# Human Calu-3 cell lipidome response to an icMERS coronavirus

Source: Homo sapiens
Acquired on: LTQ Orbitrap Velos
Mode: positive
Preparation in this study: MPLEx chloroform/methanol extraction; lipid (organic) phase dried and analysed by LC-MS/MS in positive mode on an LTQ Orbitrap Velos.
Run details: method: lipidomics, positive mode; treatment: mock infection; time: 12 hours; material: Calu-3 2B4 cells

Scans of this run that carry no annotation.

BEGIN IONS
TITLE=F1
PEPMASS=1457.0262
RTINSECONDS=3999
604.6649 43
605.8235 32
850.6555 51
851.5221 74
852.5841 96
853.5398 52
878.6652 43
879.5970 100
880.6343 81
881.5800 66
END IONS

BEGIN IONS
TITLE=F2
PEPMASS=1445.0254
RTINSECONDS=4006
810.6141 72
821.7964 75
836.7765 72
850.7477 71
906.8829 73
981.0352 91
996.8818 90
1200.2295 100
1295.3711 74
1384.2563 91
END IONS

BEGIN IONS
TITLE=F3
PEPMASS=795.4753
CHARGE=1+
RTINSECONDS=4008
183.9788 48
340.0153 19
403.4700 46
421.4646 100
654.6488 18
735.5707 55
736.6185 36
776.8114 18
777.8509 40
778.6332 16
END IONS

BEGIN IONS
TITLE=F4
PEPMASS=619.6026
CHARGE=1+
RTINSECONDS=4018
268.3506 51
269.3426 14
363.4547 10
368.5034 100
369.4922 32
601.7705 5
END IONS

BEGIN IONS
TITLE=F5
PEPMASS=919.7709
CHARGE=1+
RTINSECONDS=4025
125.0002 3
146.9826 3
184.0738 100
185.0775 8
391.9762 1
550.5928 10
639.1477 3
736.6382 3
821.7874 2
832.5916 2
END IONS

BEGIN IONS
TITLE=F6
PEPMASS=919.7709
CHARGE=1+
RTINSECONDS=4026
550.6876 55
639.2119 21
647.6172 18
736.7707 35
859.5819 78
860.6606 100
861.7225 25
901.0078 18
901.9210 45
902.7920 25
END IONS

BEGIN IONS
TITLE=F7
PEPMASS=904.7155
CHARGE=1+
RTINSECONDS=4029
183.9361 100
283.2886 10
583.4995 10
594.5370 16
629.6971 22
843.9646 12
844.6723 71
845.6506 49
886.7341 16
887.8300 21
END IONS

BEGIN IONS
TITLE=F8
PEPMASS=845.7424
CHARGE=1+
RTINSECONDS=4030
183.9831 100
184.9536 6
186.0378 2
660.7485 4
703.8714 2
704.7529 29
785.8384 1
786.6388 3
826.9443 1
827.8412 16
END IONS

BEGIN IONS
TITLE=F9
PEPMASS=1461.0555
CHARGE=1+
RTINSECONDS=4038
603.8600 29
852.5676 65
859.5406 31
867.4583 35
871.4658 100
872.5381 57
886.5697 54
899.8763 29
988.8517 38
1443.7808 34
END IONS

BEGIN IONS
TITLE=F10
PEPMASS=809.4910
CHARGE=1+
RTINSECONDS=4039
277.3185 1
291.3027 1
319.3759 2
321.3441 1
339.9828 16
417.4497 54
433.8505 1
435.4471 100
791.2036 3
792.4750 17
END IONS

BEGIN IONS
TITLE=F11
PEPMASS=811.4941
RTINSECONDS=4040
340.0877 21
341.1135 9
342.1119 15
435.5072 100
751.7255 37
752.6979 22
767.7607 6
792.9118 16
793.9924 23
794.6832 22
END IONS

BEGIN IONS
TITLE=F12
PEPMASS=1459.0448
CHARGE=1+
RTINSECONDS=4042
604.6890 48
853.4803 88
854.6097 38
855.7241 38
873.7542 34
879.5096 100
880.5531 93
1396.9751 48
1414.3597 37
1440.2146 40
END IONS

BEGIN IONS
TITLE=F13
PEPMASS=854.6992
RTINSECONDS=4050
184.0261 100
504.4293 5
590.5884 2
655.7824 2
691.8224 2
713.7670 4
793.8362 3
794.7527 33
795.7505 27
836.9182 4
END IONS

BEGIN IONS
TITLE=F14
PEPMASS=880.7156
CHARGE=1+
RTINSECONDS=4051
183.9666 88
674.7626 2
697.7229 5
739.6966 8
819.7592 6
820.6980 100
821.6848 63
837.7170 7
862.9099 4
863.8203 5
END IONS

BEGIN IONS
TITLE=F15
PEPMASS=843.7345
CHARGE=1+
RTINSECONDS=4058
184.0001 100
185.0075 2
697.8220 2
702.8859 6
719.7181 7
783.8603 2
784.7120 1
825.1321 3
825.8521 27
826.8798 1
END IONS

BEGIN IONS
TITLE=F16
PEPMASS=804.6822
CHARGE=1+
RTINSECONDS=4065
183.9870 100
184.9923 6
605.6179 19
619.7195 1
621.7233 1
663.7346 2
745.6273 2
785.7831 1
786.8369 4
787.6986 2
END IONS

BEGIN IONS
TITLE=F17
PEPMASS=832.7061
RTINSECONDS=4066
183.9947 100
184.9831 25
186.0658 9
355.1354 3
550.6084 2
647.6697 3
690.7610 2
691.7113 30
773.5209 4
814.8674 4
END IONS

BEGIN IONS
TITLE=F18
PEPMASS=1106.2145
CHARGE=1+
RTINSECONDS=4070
296.3322 7
297.3356 4
534.5995 1
535.6033 2
552.6100 64
553.6127 100
554.6157 41
555.6174 5
END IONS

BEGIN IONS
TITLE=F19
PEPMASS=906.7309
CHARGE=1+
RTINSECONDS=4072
183.9342 100
451.4691 18
465.4929 20
479.5398 17
493.4186 20
507.5172 22
824.6718 22
846.6146 52
847.6504 52
888.9454 42
END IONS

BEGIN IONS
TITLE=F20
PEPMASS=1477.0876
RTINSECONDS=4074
601.6157 47
602.6428 39
872.6630 7
873.6180 11
874.5930 14
875.6143 80
876.5986 100
877.5739 8
899.5275 8
900.6642 12
END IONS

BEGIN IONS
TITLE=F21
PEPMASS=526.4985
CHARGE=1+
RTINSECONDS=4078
525.9819 17
526.6176 100
END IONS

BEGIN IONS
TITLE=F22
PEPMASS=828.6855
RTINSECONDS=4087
183.9667 100
392.3013 6
437.4373 3
507.5844 4
687.8024 7
768.6824 7
769.6594 18
809.8455 4
810.9182 11
811.8579 8
END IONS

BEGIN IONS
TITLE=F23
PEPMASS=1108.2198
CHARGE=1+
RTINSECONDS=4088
296.3319 17
297.3353 24
298.3386 12
535.6016 5
536.6056 7
552.6094 19
553.6125 72
554.6157 100
555.6184 65
556.6210 15
END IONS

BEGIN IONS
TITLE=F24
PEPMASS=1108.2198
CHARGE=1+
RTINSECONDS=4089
552.7963 26
553.7574 90
554.7069 100
555.6862 48
556.7014 7
END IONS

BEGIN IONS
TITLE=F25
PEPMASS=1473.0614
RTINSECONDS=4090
853.5835 62
870.9463 31
871.6566 100
872.5549 57
877.6232 55
878.4257 32
880.6803 71
897.6698 96
898.6039 77
1455.2919 51
END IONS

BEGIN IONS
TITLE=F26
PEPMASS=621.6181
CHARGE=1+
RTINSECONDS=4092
155.1675 41
197.1367 40
211.2072 35
225.1937 46
239.1360 51
297.2645 65
309.3476 69
347.3739 88
365.3496 100
603.7828 55
END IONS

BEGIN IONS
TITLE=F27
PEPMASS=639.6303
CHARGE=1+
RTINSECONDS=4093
158.0134 9
173.0254 33
201.0406 100
202.1202 7
219.1097 8
433.2325 11
581.4183 10
583.4453 11
621.6581 73
622.7766 21
END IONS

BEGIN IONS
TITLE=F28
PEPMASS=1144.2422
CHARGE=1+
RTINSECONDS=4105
505.4608 13
506.4595 19
532.3497 17
540.1218 13
552.6055 33
557.4885 11
591.5708 15
592.7650 100
1084.0532 22
1126.2590 21
END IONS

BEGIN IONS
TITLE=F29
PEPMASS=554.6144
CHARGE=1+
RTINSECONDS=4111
535.7415 100
536.7404 6
END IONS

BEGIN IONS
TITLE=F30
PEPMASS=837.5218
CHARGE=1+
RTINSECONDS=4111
291.3618 8
340.0323 97
347.4222 11
349.4288 8
444.9449 21
462.5573 23
777.7258 15
778.7773 86
819.0246 22
820.3854 100
END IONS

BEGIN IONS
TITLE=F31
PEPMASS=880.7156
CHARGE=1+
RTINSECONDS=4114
183.9809 63
535.5424 3
605.7358 3
739.8023 4
819.9411 8
820.7369 100
821.7083 63
837.6989 5
863.0208 4
863.7760 5
END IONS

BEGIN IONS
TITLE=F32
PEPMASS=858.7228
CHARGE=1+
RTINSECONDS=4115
184.0074 100
184.9687 24
186.0280 8
594.6119 2
602.6221 2
717.7963 74
798.8574 3
840.1052 2
840.9457 9
841.8808 2
END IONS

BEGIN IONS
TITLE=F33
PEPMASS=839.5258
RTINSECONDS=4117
340.0680 16
342.1096 15
445.5053 46
447.5357 54
463.5425 86
465.5703 100
779.6959 36
780.8309 59
821.9510 17
822.6555 29
END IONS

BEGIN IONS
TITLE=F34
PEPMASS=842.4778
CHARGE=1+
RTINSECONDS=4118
184.0255 16
313.3241 10
392.3421 17
495.5242 46
521.5425 57
569.5687 23
597.5807 30
625.6016 31
825.0051 12
825.8422 100
END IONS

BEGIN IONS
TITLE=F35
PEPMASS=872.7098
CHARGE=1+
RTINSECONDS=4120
183.9681 100
599.5899 5
608.5045 7
615.5985 6
687.7505 18
731.8204 6
813.7821 5
853.9291 7
854.8956 8
855.6802 5
END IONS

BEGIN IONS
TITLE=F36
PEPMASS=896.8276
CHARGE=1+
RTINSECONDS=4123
95.0854 2
120.9663 2
124.9999 3
146.9822 7
184.0737 100
185.0768 3
207.9983 9
689.6486 3
691.6522 3
713.6378 4
END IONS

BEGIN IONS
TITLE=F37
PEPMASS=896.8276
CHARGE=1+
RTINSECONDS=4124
455.4739 18
479.5541 20
549.6475 17
599.5322 15
615.6201 17
625.6779 24
711.7805 15
837.8132 71
878.9867 50
879.8408 100
END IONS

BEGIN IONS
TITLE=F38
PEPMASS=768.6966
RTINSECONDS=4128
184.0737 100
494.4301 9
495.4343 11
496.4456 8
497.4486 8
522.4601 8
523.4644 12
551.4949 7
627.5347 17
709.5169 17
END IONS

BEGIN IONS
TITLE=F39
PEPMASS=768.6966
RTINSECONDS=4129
495.5333 28
496.5071 25
497.4871 26
522.5878 15
523.6108 36
525.6224 15
551.5944 19
627.6240 100
709.6086 62
751.8337 17
END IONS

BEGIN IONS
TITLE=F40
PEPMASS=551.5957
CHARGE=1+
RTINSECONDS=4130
534.7295 100
END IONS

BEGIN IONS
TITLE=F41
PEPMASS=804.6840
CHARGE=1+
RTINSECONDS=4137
184.0017 100
185.0209 3
533.5906 2
549.6515 3
605.6604 16
663.7816 2
745.7154 2
785.9375 2
786.8951 6
787.9077 4
END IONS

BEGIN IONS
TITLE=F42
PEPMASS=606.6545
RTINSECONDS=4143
284.2982 74
298.3051 13
300.3650 100
312.3623 10
340.4110 85
546.5757 10
551.4526 47
571.7739 9
588.6763 82
589.7045 77
END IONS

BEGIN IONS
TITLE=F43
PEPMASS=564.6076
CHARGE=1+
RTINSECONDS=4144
564.3403 1
564.3801 1
564.4195 1
564.4611 1
564.6089 100
564.7861 1
564.8265 1
END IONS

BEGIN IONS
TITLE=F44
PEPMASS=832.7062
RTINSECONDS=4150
184.0162 100
185.0169 33
533.5490 24
535.5343 12
547.5871 41
561.5833 81
575.7245 12
706.6216 36
814.9789 14
815.9191 32
END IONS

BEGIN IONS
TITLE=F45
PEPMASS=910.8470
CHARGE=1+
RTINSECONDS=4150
123.1156 7
184.0736 100
185.0778 20
186.0780 9
283.0191 7
507.5186 8
635.5818 6
647.6314 6
793.6082 14
850.8920 7
END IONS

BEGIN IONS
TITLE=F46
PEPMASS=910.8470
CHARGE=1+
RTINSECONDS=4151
469.3839 20
580.5800 26
581.5768 27
633.7655 23
634.6661 57
635.6292 100
735.6985 20
852.8384 24
893.1535 37
893.8386 87
END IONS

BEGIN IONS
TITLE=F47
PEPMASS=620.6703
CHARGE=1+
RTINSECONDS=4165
312.3749 100
602.7659 70
603.7742 88
END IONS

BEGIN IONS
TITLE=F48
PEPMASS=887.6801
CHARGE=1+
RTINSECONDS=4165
605.5114 100
631.5253 75
633.5439 41
659.5606 46
886.1591 33
END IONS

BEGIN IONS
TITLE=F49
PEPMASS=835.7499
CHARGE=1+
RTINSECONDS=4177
523.6689 7
563.7985 7
564.7133 6
711.7466 8
723.8256 7
776.7288 18
779.7413 100
817.2339 15
817.9614 18
818.9805 21
END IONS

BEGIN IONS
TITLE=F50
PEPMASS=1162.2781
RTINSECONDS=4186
563.7885 1
580.9413 50
581.7891 100
582.6476 47
END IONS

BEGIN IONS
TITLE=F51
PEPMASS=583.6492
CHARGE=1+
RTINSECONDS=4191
564.8237 100
565.8222 13
END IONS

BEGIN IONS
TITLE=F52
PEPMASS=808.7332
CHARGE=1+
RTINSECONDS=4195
495.5269 8
509.5450 84
521.5485 16
523.5632 35
535.5527 85
537.5532 49
549.5781 73
563.5815 100
577.5744 36
791.7249 20
END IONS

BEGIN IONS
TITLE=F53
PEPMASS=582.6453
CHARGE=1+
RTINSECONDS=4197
563.7747 100
564.7776 11
END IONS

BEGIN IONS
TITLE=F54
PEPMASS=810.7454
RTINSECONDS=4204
510.5264 47
524.5131 74
525.5203 52
536.5456 98
537.5264 93
538.5171 47
550.6021 52
551.5367 51
564.5503 100
565.5391 88
END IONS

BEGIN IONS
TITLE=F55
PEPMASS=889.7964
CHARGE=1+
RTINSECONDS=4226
313.2695 22
533.6217 20
551.5507 45
577.6708 42
578.6310 37
579.7007 52
615.6555 26
633.6452 46
871.9909 56
872.8810 100
END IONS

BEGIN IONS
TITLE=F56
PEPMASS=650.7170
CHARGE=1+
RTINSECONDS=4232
296.3319 4
300.3264 12
323.3321 1
338.3784 2
340.3589 5
341.3613 6
342.3658 2
352.3938 3
356.3894 10
650.7129 100
END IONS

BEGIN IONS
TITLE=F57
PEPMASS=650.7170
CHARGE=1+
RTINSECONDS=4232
153.0878 3
295.3058 3
300.3452 14
313.3437 2
338.3772 4
340.4213 2
356.3870 16
631.8927 3
632.8911 25
633.6995 100
END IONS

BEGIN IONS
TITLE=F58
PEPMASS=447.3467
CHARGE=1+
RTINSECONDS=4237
85.0477 23
99.0563 18
141.0635 78
148.9439 5
167.0936 2
287.8676 3
289.1098 100
307.1991 32
429.3087 4
431.0255 3
END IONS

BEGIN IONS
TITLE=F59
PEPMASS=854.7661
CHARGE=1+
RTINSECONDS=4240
95.0858 9
125.0005 9
184.0737 100
185.0787 10
241.7357 7
521.7703 7
562.6260 7
576.5022 8
643.9462 7
649.0754 6
END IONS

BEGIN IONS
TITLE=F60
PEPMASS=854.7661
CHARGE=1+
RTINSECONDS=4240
509.5928 79
510.5911 100
572.6066 32
573.6456 15
597.6570 32
598.5901 81
599.6544 30
600.6067 27
610.6964 18
838.7953 77
END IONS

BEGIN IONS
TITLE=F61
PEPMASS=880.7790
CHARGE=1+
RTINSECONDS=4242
536.5494 15
597.5861 47
598.5710 100
599.5850 56
600.5667 54
601.5890 19
623.5998 34
624.5806 77
625.5772 44
626.6147 27
END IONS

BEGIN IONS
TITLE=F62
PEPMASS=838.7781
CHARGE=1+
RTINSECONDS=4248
538.5914 44
539.5756 46
551.5868 25
552.5917 29
553.5769 30
563.6301 25
564.6011 90
565.5784 100
578.6257 34
579.6026 40
END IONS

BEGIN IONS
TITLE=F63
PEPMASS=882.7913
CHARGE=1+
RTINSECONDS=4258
95.0855 7
184.0738 100
185.0776 9
203.1800 9
297.2583 7
313.2750 9
315.2688 37
371.2952 6
551.5055 11
627.5358 9
END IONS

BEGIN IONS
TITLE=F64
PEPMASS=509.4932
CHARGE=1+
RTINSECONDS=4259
141.0715 28
155.1087 28
211.2346 24
225.2724 40
263.2687 40
269.2423 43
281.2730 100
451.1127 26
490.9840 24
492.5845 24
END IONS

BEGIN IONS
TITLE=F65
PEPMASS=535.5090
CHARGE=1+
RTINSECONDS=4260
219.2317 30
225.1945 39
237.1779 30
263.2594 36
281.2330 89
289.3416 46
295.2538 37
307.2721 98
481.5316 100
517.4731 69
END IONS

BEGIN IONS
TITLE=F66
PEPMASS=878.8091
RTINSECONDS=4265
577.5118 8
578.1706 48
579.0704 100
580.2962 4
603.9185 32
604.6780 51
605.4373 25
606.4224 5
860.9071 12
861.8192 6
END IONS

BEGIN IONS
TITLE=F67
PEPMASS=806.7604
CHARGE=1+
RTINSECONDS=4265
125.0005 2
184.0737 100
185.0772 16
186.0785 7
217.1223 2
267.2689 16
268.2719 8
339.8227 1
572.2428 2
579.2806 1
END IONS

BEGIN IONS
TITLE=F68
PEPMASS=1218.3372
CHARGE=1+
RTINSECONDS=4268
296.3320 3
297.3356 2
352.3952 3
353.3983 2
591.6657 3
592.6688 2
608.6725 46
609.6751 100
610.6783 60
611.6819 8
END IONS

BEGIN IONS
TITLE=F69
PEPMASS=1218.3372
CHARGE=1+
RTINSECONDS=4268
591.7965 1
609.1338 100
609.8303 80
610.6351 36
END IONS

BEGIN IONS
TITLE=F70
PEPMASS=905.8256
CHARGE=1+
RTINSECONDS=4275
577.6286 2
603.6681 11
604.6634 52
605.6404 100
606.6264 71
621.6537 2
649.6061 2
870.8999 2
887.8137 4
888.8841 29
END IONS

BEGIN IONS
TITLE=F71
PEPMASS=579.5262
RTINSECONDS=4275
239.2215 57
240.2039 41
247.2393 23
248.2374 20
265.2332 100
266.2304 98
313.2976 17
314.2985 19
322.2987 23
504.5488 21
END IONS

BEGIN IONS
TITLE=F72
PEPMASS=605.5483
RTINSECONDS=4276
247.2216 23
248.2213 16
265.2336 100
266.2325 79
267.2214 14
321.3057 18
322.2941 21
339.3110 12
340.3072 15
530.5551 22
END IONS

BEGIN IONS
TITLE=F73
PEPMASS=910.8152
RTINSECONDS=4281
563.6725 28
564.6655 74
565.6550 67
625.6392 38
626.6485 79
627.6614 100
628.6301 25
653.6940 24
892.9843 19
893.9261 69
END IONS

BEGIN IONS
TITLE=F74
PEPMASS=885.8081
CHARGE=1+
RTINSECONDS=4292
537.6147 25
538.5956 42
601.6467 13
603.6121 6
611.6418 10
612.6273 21
626.6722 8
629.6210 8
868.0244 15
868.8624 100
END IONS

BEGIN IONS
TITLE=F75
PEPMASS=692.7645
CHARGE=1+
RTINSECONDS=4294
141.0341 1
153.0385 3
155.1600 2
167.1380 1
169.1472 2
181.1792 2
183.1555 2
183.9906 3
674.6675 11
675.7418 100
END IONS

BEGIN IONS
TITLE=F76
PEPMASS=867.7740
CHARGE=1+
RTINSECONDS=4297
313.2621 18
537.5906 100
566.5923 13
567.6044 11
579.6088 13
593.6329 16
594.6448 15
611.6077 51
625.5963 17
627.6099 17
END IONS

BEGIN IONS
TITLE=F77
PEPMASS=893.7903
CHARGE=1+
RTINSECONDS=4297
313.2889 14
563.6594 100
579.6464 14
592.6580 25
593.6736 35
594.6464 24
611.6730 48
651.6411 25
653.6592 18
876.9155 16
END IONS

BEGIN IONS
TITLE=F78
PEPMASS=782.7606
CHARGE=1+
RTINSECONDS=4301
146.9820 16
184.0738 100
246.0337 4
257.7995 5
356.0670 4
364.0187 4
391.0344 4
577.5254 6
599.5045 11
666.4786 4
END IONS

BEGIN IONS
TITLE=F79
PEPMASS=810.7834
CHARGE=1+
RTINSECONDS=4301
123.1167 4
146.9815 4
184.0737 100
223.8360 3
264.2667 4
326.9983 2
525.3618 3
537.4883 12
694.0772 3
701.0036 3
END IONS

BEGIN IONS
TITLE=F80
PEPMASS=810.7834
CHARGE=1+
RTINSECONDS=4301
510.5886 22
511.5402 26
536.5424 65
537.5576 100
538.6310 20
551.5333 25
564.6048 47
565.5806 61
792.9485 27
793.7999 73
END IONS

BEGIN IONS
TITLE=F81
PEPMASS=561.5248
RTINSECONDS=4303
123.0966 15
134.9776 20
137.0065 14
149.0396 16
163.1133 14
177.1406 13
289.2261 54
295.3193 14
307.2660 100
543.6052 91
END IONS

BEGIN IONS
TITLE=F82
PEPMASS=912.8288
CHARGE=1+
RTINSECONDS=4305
563.6538 12
564.6357 31
565.6490 27
612.6818 9
613.6741 15
627.7100 7
628.6579 6
655.7020 7
895.0908 11
895.9198 100
END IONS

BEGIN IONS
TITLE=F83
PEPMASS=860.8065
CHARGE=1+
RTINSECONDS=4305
160.1855 6
184.0739 100
185.0777 12
186.0784 9
301.9623 5
386.3681 5
406.1501 5
793.8566 5
796.1970 5
828.3751 5
END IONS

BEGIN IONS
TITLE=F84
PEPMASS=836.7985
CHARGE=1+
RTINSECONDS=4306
537.6052 67
551.5830 37
562.5891 27
563.5798 100
564.6086 26
565.6210 42
577.6851 29
591.8349 21
818.9509 18
819.9366 42
END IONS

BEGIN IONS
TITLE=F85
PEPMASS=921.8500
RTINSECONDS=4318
577.5831 34
579.6884 25
591.6635 26
592.7284 67
593.6998 34
605.6596 23
622.6753 28
865.8227 100
903.9333 48
904.9030 24
END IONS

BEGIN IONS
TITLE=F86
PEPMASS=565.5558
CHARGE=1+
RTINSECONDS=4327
225.2124 16
239.1781 17
253.1964 18
281.2034 44
291.2480 22
297.2840 17
309.3324 41
547.5588 16
548.5876 20
565.5540 100
END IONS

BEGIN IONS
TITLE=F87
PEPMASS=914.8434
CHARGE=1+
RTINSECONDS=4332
109.1016 49
110.1519 26
198.8873 25
289.2529 100
290.2589 40
304.0169 29
351.2294 36
470.0760 25
491.7515 27
702.8325 25
END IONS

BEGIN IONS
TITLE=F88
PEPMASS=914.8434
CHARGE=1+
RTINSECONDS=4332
564.6384 9
565.6279 18
566.6325 21
567.6366 21
612.6122 6
613.6262 7
629.6570 5
641.7324 8
897.0931 13
897.9010 100
END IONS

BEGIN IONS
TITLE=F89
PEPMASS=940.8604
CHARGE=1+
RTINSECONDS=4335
591.7009 11
592.7060 30
593.6760 27
640.7184 8
641.6919 10
655.6732 12
656.6939 5
922.1026 7
923.1514 13
923.9661 100
END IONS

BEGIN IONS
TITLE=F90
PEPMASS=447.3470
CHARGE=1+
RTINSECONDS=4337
83.0102 2
85.0660 23
99.1261 16
141.0526 80
148.9256 6
167.0255 1
289.1277 100
307.1812 32
429.3333 5
431.2256 2
END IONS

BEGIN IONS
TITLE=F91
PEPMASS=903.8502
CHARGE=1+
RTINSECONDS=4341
576.5908 4
577.6165 3
602.6014 9
603.5924 55
604.5905 100
605.7539 5
630.7396 4
632.7640 3
886.1245 8
886.8447 32
END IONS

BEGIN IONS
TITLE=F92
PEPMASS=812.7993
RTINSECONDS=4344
184.0327 11
537.5463 27
538.5724 60
539.6959 100
566.8389 19
567.7906 16
627.7326 10
793.9587 25
794.9672 46
795.7849 32
END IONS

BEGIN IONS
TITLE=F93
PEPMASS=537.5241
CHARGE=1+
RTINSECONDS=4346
99.0648 10
113.1051 10
127.0611 25
141.0979 10
155.0446 30
225.2624 43
257.3221 11
281.1859 100
291.2731 12
297.3187 46
END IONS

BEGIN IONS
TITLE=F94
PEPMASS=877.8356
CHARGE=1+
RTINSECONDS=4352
575.6141 3
576.5877 7
577.5691 48
578.6030 100
590.6877 3
603.6030 22
604.6049 44
606.6456 4
859.9852 4
860.8712 22
END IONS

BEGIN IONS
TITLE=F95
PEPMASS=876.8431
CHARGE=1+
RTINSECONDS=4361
549.5649 3
563.5969 3
575.5862 6
577.5593 100
578.1654 4
579.6008 2
591.6202 3
603.6078 49
605.6554 5
859.8512 18
END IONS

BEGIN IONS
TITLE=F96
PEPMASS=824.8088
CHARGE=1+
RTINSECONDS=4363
95.0848 8
109.1015 9
159.1048 6
175.1115 8
184.0738 100
239.2404 5
352.8768 6
523.4707 9
551.5026 47
565.5142 6
END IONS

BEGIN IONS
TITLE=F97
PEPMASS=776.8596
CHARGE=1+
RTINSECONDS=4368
169.1385 2
183.9789 8
197.1355 2
370.3674 7
385.2655 5
390.3686 5
392.3150 12
757.5021 2
758.6534 15
759.7880 100
END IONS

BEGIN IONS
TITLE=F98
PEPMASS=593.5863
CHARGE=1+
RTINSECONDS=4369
155.1086 35
197.1610 29
281.3177 46
291.2927 41
310.3773 33
325.4020 52
337.3980 39
533.4100 33
575.5406 100
576.6826 97
END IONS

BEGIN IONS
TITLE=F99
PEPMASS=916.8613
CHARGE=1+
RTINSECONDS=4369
95.0852 19
181.2356 18
184.0733 32
309.2792 35
603.5443 40
608.6707 34
617.5493 100
757.4316 17
777.5555 16
898.9861 23
END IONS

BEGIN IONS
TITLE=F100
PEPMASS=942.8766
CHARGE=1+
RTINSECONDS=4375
593.6614 10
594.6574 28
595.6509 25
640.6358 6
641.6454 8
655.6766 3
668.6996 4
669.6977 6
924.1192 3
925.8600 100
END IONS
